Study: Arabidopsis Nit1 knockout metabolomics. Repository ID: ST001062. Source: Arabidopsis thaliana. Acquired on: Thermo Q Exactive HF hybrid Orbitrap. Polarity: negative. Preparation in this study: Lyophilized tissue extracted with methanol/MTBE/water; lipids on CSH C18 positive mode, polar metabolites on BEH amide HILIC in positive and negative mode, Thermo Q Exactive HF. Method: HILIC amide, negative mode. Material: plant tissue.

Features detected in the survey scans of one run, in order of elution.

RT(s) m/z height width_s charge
588 259.023 2.3e6 4 1
588 96.968 4.0e5 4 -
588 615.119 2.8e5 1 -
588 711.185 2.4e5 2 1
588 96.959 2.2e5 17 -
588 100.932 3.3e5 2 -
588 418.043 2.9e5 2 -
589 662.104 2.6e5 2 -
589 115.988 2.9e6 1 1
589 176.969 2.0e6 12 1
590 401.035 9.8e5 2 -
590 515.015 8.2e5 2 1
590 447.040 4.2e5 2 -
590 326.998 3.5e5 3 -
590 71.998 2.7e5 3 -
590 731.881 2.5e5 4 -
590 70.997 2.0e6 8 -
590 86.993 1.6e6 6 1
590 615.902 8.4e5 4 -
590 102.988 8.1e5 7 -
590 473.926 4.5e5 4 -
590 156.557 3.7e5 6 -
590 161.455 3.6e5 4 -
590 72.995 2.9e5 6 -
591 68.239 2.2e6 6 -
591 390.934 1.5e6 5 -
591 68.241 1.2e6 6 -
591 616.900 8.9e5 4 1
591 614.901 8.6e5 5 -
591 68.739 5.9e5 6 -
591 474.923 5.5e5 4 1
591 68.490 5.5e5 6 -
591 159.530 4.0e5 2 -
591 158.428 4.0e5 2 -
591 274.939 3.8e5 6 -
591 273.875 3.5e5 2 -
591 68.740 3.3e5 6 -
591 96.735 3.1e5 5 -
591 274.872 2.9e5 4 -
591 278.551 2.7e5 4 -
